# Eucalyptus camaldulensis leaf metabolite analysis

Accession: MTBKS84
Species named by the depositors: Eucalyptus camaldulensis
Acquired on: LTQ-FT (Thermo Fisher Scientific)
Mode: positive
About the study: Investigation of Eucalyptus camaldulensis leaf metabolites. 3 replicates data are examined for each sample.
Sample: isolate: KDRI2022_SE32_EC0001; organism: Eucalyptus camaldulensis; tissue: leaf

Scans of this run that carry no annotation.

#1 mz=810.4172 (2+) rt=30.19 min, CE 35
abundant (>40%)	736.999, 736.357, 679.814
less abundant (10-40%)	1221.519, 1165.554, 1164.515, 1065.481, 788.093, 722.612, 680.446, 666.117
low abundance (<10%)	1222.518, 1066.482, 994.459, 801.724, 793.407, 792.737, 727.730

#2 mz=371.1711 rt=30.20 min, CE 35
abundant (>40%)	209.134
low abundance (<10%)	353.190, 203.129, 201.102

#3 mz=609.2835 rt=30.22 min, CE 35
abundant (>40%)	448.219, 397.236
less abundant (10-40%)	577.279, 436.187, 368.236, 365.225, 195.171
low abundance (<10%)	592.233, 591.231, 434.269, 413.313, 395.269, 380.227, 348.117, 336.193, 236.219, 224.253, 174.154

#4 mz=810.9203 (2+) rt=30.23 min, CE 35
abundant (>40%)	736.993, 736.364, 680.469, 679.814
less abundant (10-40%)	1221.524, 1165.567, 1164.527, 1065.474, 793.167, 788.097, 722.639, 665.867
low abundance (<10%)	1222.590, 1066.505, 994.449, 793.967, 727.712, 666.509

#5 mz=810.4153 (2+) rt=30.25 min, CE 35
abundant (>40%)	736.578, 680.044
less abundant (10-40%)	1165.578, 1164.527, 788.055
low abundance (<10%)	1222.563, 1221.557, 1066.504, 1065.522, 994.436, 793.555, 737.453, 727.630, 723.050, 722.393, 680.951, 666.477, 665.850

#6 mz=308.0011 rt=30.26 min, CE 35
abundant (>40%)	279.996, 266.025, 244.033
less abundant (10-40%)	245.042, 201.998
low abundance (<10%)	239.972, 238.004, 223.112, 216.100, 209.204, 208.114, 180.032, 178.995, 174.998

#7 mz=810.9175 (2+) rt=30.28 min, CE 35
abundant (>40%)	737.016, 736.365, 680.046
less abundant (10-40%)	1221.536, 1165.559, 1164.515, 1065.484, 793.150, 788.106, 722.602, 666.084
low abundance (<10%)	1222.559, 1066.520, 994.410, 801.695, 794.128, 727.764, 680.923

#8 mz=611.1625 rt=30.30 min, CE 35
abundant (>40%)	449.227, 448.245, 398.267, 397.244
less abundant (10-40%)	578.237, 450.272, 437.228, 399.294, 366.228, 303.203, 195.080
low abundance (<10%)	579.283, 465.051, 436.280, 369.184, 368.207, 365.233, 196.092

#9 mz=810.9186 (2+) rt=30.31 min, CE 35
abundant (>40%)	736.966, 736.320, 680.478, 679.816
less abundant (10-40%)	1221.558, 1165.523, 1164.532, 1065.460, 793.601, 788.141, 723.033, 722.399, 666.158
low abundance (<10%)	1222.577, 1066.493, 994.449, 801.660, 728.020

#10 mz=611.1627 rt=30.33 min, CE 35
abundant (>40%)	449.261, 448.239, 398.263, 397.243
less abundant (10-40%)	578.292, 450.298, 437.235, 399.343, 366.253, 303.106, 195.026
low abundance (<10%)	579.265, 436.219, 369.209, 368.242, 365.233, 236.164, 196.080

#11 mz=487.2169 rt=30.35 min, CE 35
abundant (>40%)	355.221, 335.070
low abundance (<10%)	356.208, 336.186, 317.110, 275.191, 245.062, 203.181

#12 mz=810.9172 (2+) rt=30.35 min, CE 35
abundant (>40%)	737.006, 736.367, 680.527, 679.857
less abundant (10-40%)	1221.510, 1165.589, 1164.506, 1065.475, 793.286, 788.118, 723.007, 722.394, 666.100
low abundance (<10%)	1222.545, 1066.482, 994.409, 801.725, 727.658

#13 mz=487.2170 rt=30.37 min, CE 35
abundant (>40%)	355.190, 335.122
low abundance (<10%)	356.261, 336.218, 317.178, 275.126, 245.118, 203.139

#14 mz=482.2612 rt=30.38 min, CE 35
abundant (>40%)	464.825, 170.943, 153.168
less abundant (10-40%)	464.224, 332.998, 332.283, 302.807, 295.087
low abundance (<10%)	446.715, 401.191, 302.053, 276.781, 259.041, 241.009, 216.936, 169.980, 162.890, 145.033

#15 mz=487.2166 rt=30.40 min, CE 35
abundant (>40%)	355.194, 335.117
low abundance (<10%)	356.286, 336.211, 317.136, 275.157, 245.137, 203.021

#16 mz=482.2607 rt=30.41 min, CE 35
abundant (>40%)	464.935, 170.893, 153.177
less abundant (10-40%)	464.156, 332.708, 302.775, 294.884
low abundance (<10%)	428.763, 428.009, 401.228, 331.381, 302.138, 276.994, 259.013, 241.052, 216.907, 169.998, 162.962

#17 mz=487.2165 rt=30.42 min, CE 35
abundant (>40%)	355.205, 335.117
low abundance (<10%)	356.286, 336.147, 317.149, 275.105, 245.099, 203.061

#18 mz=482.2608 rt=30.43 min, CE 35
abundant (>40%)	464.779, 153.123
less abundant (10-40%)	333.018, 332.249, 302.734, 294.997, 170.943
low abundance (<10%)	464.095, 428.806, 301.739, 276.855, 259.018, 240.954, 216.890, 170.197, 169.111, 162.940, 144.995

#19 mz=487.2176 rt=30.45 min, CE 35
abundant (>40%)	355.206, 335.092
low abundance (<10%)	356.156, 336.192, 317.089, 275.111, 245.122, 203.129

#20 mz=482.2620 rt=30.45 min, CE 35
abundant (>40%)	464.784, 153.128
less abundant (10-40%)	332.714, 302.819, 294.985
low abundance (<10%)	428.710, 401.235, 301.917, 276.986, 267.082, 259.003, 241.184, 222.942, 217.012, 168.880, 163.074, 145.077

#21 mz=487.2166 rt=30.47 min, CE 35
abundant (>40%)	355.227, 335.086
less abundant (10-40%)	275.130
low abundance (<10%)	356.267, 336.124, 317.163, 245.166, 203.124

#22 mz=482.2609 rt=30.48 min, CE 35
abundant (>40%)	464.768, 170.897, 153.108
less abundant (10-40%)	332.870, 302.804, 295.110, 258.950
low abundance (<10%)	463.963, 428.783, 331.716, 302.189, 277.040, 241.001, 223.089, 217.004, 170.165, 162.992, 145.042

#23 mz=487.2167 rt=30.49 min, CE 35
abundant (>40%)	355.218, 335.128
low abundance (<10%)	356.267, 336.155, 317.135, 275.073, 245.145, 203.108

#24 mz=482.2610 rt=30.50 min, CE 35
abundant (>40%)	464.888, 153.139
less abundant (10-40%)	332.981, 332.264, 302.917, 295.046, 259.035, 170.944
low abundance (<10%)	464.086, 428.677, 302.155, 277.082, 241.087, 223.113, 217.009, 170.153, 162.984, 145.042

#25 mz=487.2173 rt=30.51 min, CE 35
abundant (>40%)	355.215, 335.131
low abundance (<10%)	356.208, 336.149, 317.207, 275.090, 245.124, 203.067

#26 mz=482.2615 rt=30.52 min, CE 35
abundant (>40%)	464.803, 153.127
less abundant (10-40%)	332.738, 302.857, 294.901
low abundance (<10%)	464.022, 428.445, 331.772, 302.201, 277.040, 259.027, 241.053, 222.958, 217.068, 169.183, 162.892, 145.017

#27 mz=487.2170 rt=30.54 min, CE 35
abundant (>40%)	355.207, 335.107
low abundance (<10%)	356.203, 336.167, 317.121, 275.187, 245.133, 203.143

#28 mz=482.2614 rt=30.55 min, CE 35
abundant (>40%)	464.777, 153.133
less abundant (10-40%)	332.837, 302.898, 294.945, 259.038
low abundance (<10%)	428.686, 331.795, 302.110, 276.908, 241.091, 222.934, 216.926, 163.065

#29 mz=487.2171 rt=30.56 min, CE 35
abundant (>40%)	355.227, 335.134
low abundance (<10%)	356.167, 336.220, 317.090, 275.072, 245.185, 203.062

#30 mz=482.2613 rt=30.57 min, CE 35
abundant (>40%)	464.821, 153.179
less abundant (10-40%)	464.144, 332.903, 302.727, 294.905, 259.054, 170.985
low abundance (<10%)	436.280, 332.268, 331.652, 301.886, 276.901, 240.998, 223.101, 217.011, 163.033, 145.083

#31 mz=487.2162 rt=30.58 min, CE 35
abundant (>40%)	355.193, 335.149
low abundance (<10%)	356.264, 336.148, 317.097, 275.132, 245.081, 203.051

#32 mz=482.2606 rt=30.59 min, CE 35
abundant (>40%)	464.857, 153.132
less abundant (10-40%)	464.179, 332.768, 302.863, 295.033, 258.998, 170.892
low abundance (<10%)	436.144, 428.805, 401.211, 331.969, 331.345, 302.145, 276.932, 240.953, 216.912, 163.046

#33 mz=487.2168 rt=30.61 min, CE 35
abundant (>40%)	355.176, 335.131
low abundance (<10%)	356.307, 336.236, 317.030, 275.126, 245.102, 203.046

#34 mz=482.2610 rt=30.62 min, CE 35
abundant (>40%)	464.726, 153.165
less abundant (10-40%)	332.716, 302.859, 294.879, 170.889
low abundance (<10%)	472.947, 465.792, 436.297, 429.111, 401.017, 302.050, 276.911, 259.051, 241.107, 216.895, 198.922, 162.844

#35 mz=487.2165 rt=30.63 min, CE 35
abundant (>40%)	355.209, 335.109
low abundance (<10%)	356.195, 336.150, 317.094, 275.114, 245.020, 203.133

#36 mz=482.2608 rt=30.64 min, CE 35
abundant (>40%)	464.805, 153.169
less abundant (10-40%)	464.056, 332.911, 302.761, 295.060, 170.983, 170.197
low abundance (<10%)	436.169, 400.920, 332.202, 331.353, 320.202, 276.965, 259.063, 241.119, 217.117, 162.998

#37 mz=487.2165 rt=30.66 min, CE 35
abundant (>40%)	355.188, 335.126
low abundance (<10%)	356.210, 336.088, 319.129, 317.094, 275.096, 245.162, 203.049

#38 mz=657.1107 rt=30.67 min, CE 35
abundant (>40%)	337.125, 319.090, 259.166, 235.160
less abundant (10-40%)	495.217, 423.133, 303.159, 301.171, 289.167, 277.052, 275.144, 217.107, 205.063
low abundance (<10%)	639.136, 355.166, 273.174, 245.168, 231.066

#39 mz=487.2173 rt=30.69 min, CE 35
abundant (>40%)	355.221, 335.123
less abundant (10-40%)	275.122
low abundance (<10%)	356.265, 336.151, 319.214, 317.072, 245.158, 203.147

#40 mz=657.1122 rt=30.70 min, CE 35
abundant (>40%)	337.136, 319.168, 259.158, 235.062
less abundant (10-40%)	495.185, 423.195, 303.048, 301.087, 289.074, 277.041, 275.142, 245.185, 217.162, 205.085
low abundance (<10%)	639.155, 355.245, 283.118, 273.159

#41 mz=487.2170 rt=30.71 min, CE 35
abundant (>40%)	355.242, 335.150
low abundance (<10%)	356.294, 336.185, 319.274, 317.138, 275.080, 245.140, 203.100

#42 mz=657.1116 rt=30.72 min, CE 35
abundant (>40%)	337.152, 319.089, 259.070, 235.151
less abundant (10-40%)	495.199, 423.143, 303.042, 301.106, 289.158, 277.085, 275.204, 217.107, 205.071
low abundance (<10%)	639.120, 355.178, 273.138, 245.161, 231.174

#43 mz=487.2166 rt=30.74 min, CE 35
abundant (>40%)	355.204, 335.127
low abundance (<10%)	356.295, 336.212, 319.068, 317.111, 275.042, 245.159, 215.124, 203.034

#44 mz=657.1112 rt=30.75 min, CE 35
abundant (>40%)	337.140, 259.076, 235.087
less abundant (10-40%)	495.243, 423.197, 319.110, 303.044, 301.100, 289.150, 277.024, 275.142, 217.091, 205.110
low abundance (<10%)	639.305, 355.111, 283.133, 245.147, 231.150

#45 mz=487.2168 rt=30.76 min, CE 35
abundant (>40%)	355.208, 335.106
less abundant (10-40%)	275.153
low abundance (<10%)	356.182, 336.157, 319.210, 317.153, 245.123, 203.154

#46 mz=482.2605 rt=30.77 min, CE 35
abundant (>40%)	464.848, 153.198
less abundant (10-40%)	464.176, 332.914, 302.870, 295.003
low abundance (<10%)	473.474, 472.677, 446.440, 444.383, 428.443, 424.064, 401.253, 355.097, 332.254, 320.174, 302.219, 258.986

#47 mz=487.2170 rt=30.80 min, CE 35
abundant (>40%)	355.194, 335.118
less abundant (10-40%)	275.182
low abundance (<10%)	469.117, 356.270, 336.241, 325.302, 319.158, 317.102, 305.137, 245.150, 203.171

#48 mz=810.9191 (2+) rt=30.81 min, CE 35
abundant (>40%)	736.588, 680.056
less abundant (10-40%)	1164.529, 793.256, 788.116
low abundance (<10%)	1222.615, 1221.513, 1165.561, 1066.487, 1065.496, 994.455, 737.569, 727.651, 722.985, 722.344, 680.883, 666.476, 665.830

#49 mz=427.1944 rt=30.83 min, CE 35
abundant (>40%)	409.308, 351.223
less abundant (10-40%)	369.277, 346.223, 341.251, 245.087, 243.102
low abundance (<10%)	417.875, 411.226, 383.158, 381.186, 367.320, 333.287, 311.131, 309.253, 307.926, 259.252, 256.994

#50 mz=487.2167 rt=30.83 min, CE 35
abundant (>40%)	355.224, 335.119
low abundance (<10%)	469.223, 356.285, 336.155, 325.278, 319.221, 317.207, 305.170, 275.123, 245.141, 215.261, 203.119

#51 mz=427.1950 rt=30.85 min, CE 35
abundant (>40%)	409.159, 351.240
less abundant (10-40%)	346.047, 341.169, 309.181, 265.212
low abundance (<10%)	417.859, 381.100, 369.327, 367.345, 359.204, 318.729, 260.914, 257.046, 248.247, 247.240, 245.115, 234.144

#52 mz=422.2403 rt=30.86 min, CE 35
abundant (>40%)	405.009, 404.348
less abundant (10-40%)	386.949, 386.231, 376.087, 356.289, 341.254, 329.678, 329.045, 310.983, 276.336
low abundance (<10%)	413.383, 394.042, 378.046, 362.206, 340.395, 242.044, 213.177

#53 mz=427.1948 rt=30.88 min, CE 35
abundant (>40%)	409.239, 351.311
less abundant (10-40%)	418.117, 385.325, 369.324, 341.274
low abundance (<10%)	403.131, 383.069, 377.980, 361.440, 345.951, 309.371, 308.366, 307.282, 265.281, 260.968, 247.049, 243.043

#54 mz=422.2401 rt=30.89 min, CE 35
abundant (>40%)	413.130, 404.980, 404.083, 377.118, 355.902
less abundant (10-40%)	390.319, 385.306, 384.219, 378.219, 340.773, 332.251, 328.981, 266.997, 261.177, 260.135, 247.096, 242.208, 222.189

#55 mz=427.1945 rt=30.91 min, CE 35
abundant (>40%)	409.273, 351.205
less abundant (10-40%)	381.131, 369.058, 360.821, 346.116, 341.231, 309.305, 265.240, 261.094
low abundance (<10%)	391.169, 386.017, 367.115, 365.187, 337.225, 328.329, 262.318, 242.955

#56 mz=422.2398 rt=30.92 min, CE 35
abundant (>40%)	413.309, 405.090, 404.270, 355.931
less abundant (10-40%)	412.659, 395.080, 393.775, 386.288, 377.282, 376.352, 353.908, 341.207, 311.132, 301.173, 300.278, 267.297, 255.154, 242.270

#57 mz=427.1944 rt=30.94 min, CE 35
abundant (>40%)	418.334, 409.243, 351.150
less abundant (10-40%)	391.306, 369.307, 361.181, 345.704, 341.126, 337.282, 308.027, 265.112, 243.281
low abundance (<10%)	410.207, 403.158, 395.887, 359.106, 342.395, 280.782

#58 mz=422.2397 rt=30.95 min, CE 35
abundant (>40%)	404.269, 394.252, 386.082, 377.953, 356.156, 341.185, 320.007, 311.240, 300.226
less abundant (10-40%)	391.243, 390.470, 376.191, 373.162, 372.020, 359.880, 354.081, 341.804, 282.272

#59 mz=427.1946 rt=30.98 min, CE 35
abundant (>40%)	409.210, 351.150
less abundant (10-40%)	417.925, 367.033, 341.139, 308.279, 275.227, 265.130, 248.078, 247.067, 243.183
low abundance (<10%)	410.156, 381.049, 359.425, 337.332, 298.906, 282.871, 261.129

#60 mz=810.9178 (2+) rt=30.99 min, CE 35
abundant (>40%)	736.594, 680.068
less abundant (10-40%)	1164.523, 787.882, 722.626
low abundance (<10%)	1222.543, 1221.569, 1165.602, 1066.492, 1065.469, 994.450, 793.600, 788.611, 737.459, 727.785, 680.979, 666.553, 665.874

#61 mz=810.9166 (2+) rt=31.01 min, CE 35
abundant (>40%)	736.996, 736.359, 680.449, 679.811
less abundant (10-40%)	1221.543, 1165.567, 1164.511, 793.589, 788.116, 722.616, 665.881
low abundance (<10%)	1222.579, 1066.514, 1065.449, 994.457, 801.693, 727.929, 666.541

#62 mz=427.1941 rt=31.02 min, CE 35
abundant (>40%)	409.145, 351.111, 275.090
less abundant (10-40%)	418.395, 417.718, 383.239, 381.104, 367.132, 352.418, 346.042, 341.213, 337.180, 309.247, 307.117, 265.108, 260.937, 248.148, 247.258

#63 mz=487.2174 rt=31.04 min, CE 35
abundant (>40%)	335.129
less abundant (10-40%)	355.196, 275.144
low abundance (<10%)	469.206, 441.196, 356.216, 336.134, 317.149, 305.121, 245.034

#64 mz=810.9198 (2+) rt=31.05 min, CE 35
abundant (>40%)	736.581
less abundant (10-40%)	1165.584, 1164.559, 788.084, 680.473, 679.781, 666.063
low abundance (<10%)	1222.568, 1221.492, 1066.563, 1065.519, 994.430, 801.647, 793.174, 737.444, 727.736, 723.063, 722.360

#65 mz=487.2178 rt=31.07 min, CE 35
abundant (>40%)	335.140
less abundant (10-40%)	355.202, 275.132
low abundance (<10%)	469.103, 356.303, 336.232, 317.166, 305.154, 245.149, 203.170

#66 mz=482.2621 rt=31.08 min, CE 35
abundant (>40%)	464.896, 401.216, 294.977, 170.923, 153.105
less abundant (10-40%)	466.303, 464.191, 420.726, 355.175, 332.832, 302.870, 302.103
low abundance (<10%)	473.060, 446.390, 444.280, 436.301, 385.253, 379.248

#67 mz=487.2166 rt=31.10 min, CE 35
abundant (>40%)	335.117
less abundant (10-40%)	355.197, 275.086
low abundance (<10%)	356.292, 336.187, 317.133, 305.115, 245.182

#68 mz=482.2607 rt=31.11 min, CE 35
abundant (>40%)	464.748, 153.115
less abundant (10-40%)	401.155, 332.855, 302.693, 295.083, 170.951
low abundance (<10%)	473.097, 466.293, 463.847, 444.285, 436.247, 420.771, 385.162, 331.710, 320.248, 258.867, 170.091

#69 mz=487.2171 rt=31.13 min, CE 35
abundant (>40%)	335.116
less abundant (10-40%)	355.223, 275.103
low abundance (<10%)	469.255, 356.261, 336.108, 317.194, 305.153, 245.131

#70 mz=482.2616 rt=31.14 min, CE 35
abundant (>40%)	464.699, 153.189
less abundant (10-40%)	401.178, 333.024, 302.867, 295.110, 170.825
low abundance (<10%)	473.295, 463.829, 446.342, 444.406, 436.175, 420.773, 355.207, 332.412, 320.249, 302.097, 258.922

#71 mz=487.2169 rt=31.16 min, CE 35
abundant (>40%)	335.113
less abundant (10-40%)	355.207, 275.097
low abundance (<10%)	469.227, 397.199, 356.208, 336.250, 317.113, 305.149, 245.174, 203.173

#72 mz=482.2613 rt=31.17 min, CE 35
abundant (>40%)	464.755, 153.121
less abundant (10-40%)	401.119, 332.910, 302.763, 295.127, 170.795
low abundance (<10%)	472.840, 446.466, 444.207, 436.163, 364.101, 332.115, 320.185, 316.139, 302.103, 277.096, 259.064

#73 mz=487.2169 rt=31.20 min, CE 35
abundant (>40%)	355.217, 335.141
less abundant (10-40%)	275.065
low abundance (<10%)	469.242, 441.215, 397.206, 356.226, 336.194, 317.082, 305.178, 245.171

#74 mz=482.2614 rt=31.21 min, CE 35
abundant (>40%)	464.879, 464.235, 153.189
less abundant (10-40%)	446.407, 401.155, 332.947, 302.715, 295.025, 170.952
low abundance (<10%)	473.120, 466.030, 444.209, 436.045, 364.185, 332.294, 316.231, 301.953, 258.885
